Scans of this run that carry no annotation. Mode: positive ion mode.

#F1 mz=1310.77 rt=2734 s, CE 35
#1 514.9675 Th, 17
#2 612.1144 Th, 52
#3 682.8319 Th, 21
#4 718.3033 Th, 37
#5 877.6984 Th, 46
#6 977.1942 Th, 52
#7 1082.4561 Th, 32
#8 1094.8241 Th, 21
#9 1138.6176 Th, 63
#10 1181.7585 Th, 47
#11 1218.8473 Th, 23
#12 1292.5875 Th, 100

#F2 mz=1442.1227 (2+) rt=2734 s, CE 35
#1 1413.6038 Th, 4
#2 1970.2589 Th, 6
#3 1979.5360 Th, 14
#4 1989.1278 Th, 27
#5 1994.4221 Th, 18
#6 1997.2572 Th, 100

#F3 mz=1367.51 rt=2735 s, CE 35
#1 773.5618 Th, 23
#2 856.5200 Th, 20
#3 1193.1174 Th, 100
#4 1205.1785 Th, 97
#5 1241.6196 Th, 11
#6 1308.7708 Th, 43
#7 1335.6163 Th, 12
#8 1338.7933 Th, 34
#9 1350.5302 Th, 26

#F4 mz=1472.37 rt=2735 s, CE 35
#1 827.5951 Th, 100
#2 957.6906 Th, 86
#3 1042.5055 Th, 89
#4 1092.7490 Th, 53

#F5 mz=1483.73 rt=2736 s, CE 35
#1 474.3890 Th, 18
#2 540.4996 Th, 8
#3 589.3323 Th, 52
#4 650.5564 Th, 9
#5 843.4446 Th, 15
#6 1180.4902 Th, 47
#7 1208.2793 Th, 100
#8 1394.9794 Th, 17
#9 1439.1388 Th, 23
#10 1466.5469 Th, 73

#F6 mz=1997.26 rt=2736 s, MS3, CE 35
#1 1295.7146 Th, 3
#2 1743.5571 Th, 3
#3 1832.5864 Th, 3
#4 1870.6631 Th, 3
#5 1881.4846 Th, 45
#6 1898.4705 Th, 4
#7 1919.0110 Th, 8
#8 1934.7246 Th, 8
#9 1942.9597 Th, 10
#10 1945.6467 Th, 88
#11 1946.2908 Th, 12
#12 1957.2585 Th, 79
#13 1963.3079 Th, 3
#14 1967.3738 Th, 5
#15 1971.6938 Th, 6
#16 1973.3357 Th, 43
#17 1977.4543 Th, 4
#18 1979.5984 Th, 9
#19 1984.5745 Th, 4
#20 1985.7681 Th, 33
#21 1990.3335 Th, 100
#22 1991.2400 Th, 3
#23 1992.5520 Th, 79

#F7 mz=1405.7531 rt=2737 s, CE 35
#1 839.3516 Th, 26
#2 1162.3269 Th, 39
#3 1198.7604 Th, 100
#4 1265.1310 Th, 42
#5 1299.6782 Th, 96
#6 1312.5377 Th, 61
#7 1339.8347 Th, 49
#8 1361.2007 Th, 49
#9 1377.6052 Th, 98
#10 1379.0352 Th, 49
#11 1388.4978 Th, 34
#12 1390.1930 Th, 47

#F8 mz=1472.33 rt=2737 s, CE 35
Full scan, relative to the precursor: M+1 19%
#1 842.2067 Th, 45
#2 853.3986 Th, 56
#3 1197.4440 Th, 25
#4 1229.3311 Th, 14
#5 1325.5082 Th, 18
#6 1343.9609 Th, 15
#7 1414.1542 Th, 100
#8 1453.9855 Th, 31

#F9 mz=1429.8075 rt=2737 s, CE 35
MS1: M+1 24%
#1 437.1852 Th, 19
#2 637.3354 Th, 32
#3 727.6419 Th, 74
#4 922.5713 Th, 40
#5 1097.7607 Th, 26
#6 1221.5310 Th, 65
#7 1301.4520 Th, 21
#8 1412.3097 Th, 100
#9 1414.4535 Th, 35

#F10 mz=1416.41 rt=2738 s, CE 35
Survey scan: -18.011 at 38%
#1 607.5312 Th, 41
#2 905.6914 Th, 58
#3 932.6107 Th, 38
#4 997.4657 Th, 69
#5 1273.4667 Th, 49
#6 1333.7073 Th, 31
#7 1350.9608 Th, 22
#8 1397.5582 Th, 19
#9 1398.4363 Th, 100

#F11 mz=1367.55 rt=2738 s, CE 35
#1 400.7890 Th, 39
#2 655.4734 Th, 28
#3 733.2974 Th, 15
#4 925.5862 Th, 13
#5 975.4158 Th, 30
#6 1034.6746 Th, 13
#7 1101.4312 Th, 70
#8 1116.7795 Th, 100
#9 1157.2783 Th, 14
#10 1339.9867 Th, 30
#11 1350.7086 Th, 28

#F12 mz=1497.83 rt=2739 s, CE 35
#1 456.2708 Th, 35
#2 632.3643 Th, 73
#3 969.4036 Th, 53
#4 1021.4133 Th, 27
#5 1410.7740 Th, 70
#6 1479.7974 Th, 100

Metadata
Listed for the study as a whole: food metagenome, blank sample
Mass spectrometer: LTQ-FT (Thermo Fisher Scientific)
This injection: organism: food metagenome; food: Bread
Project: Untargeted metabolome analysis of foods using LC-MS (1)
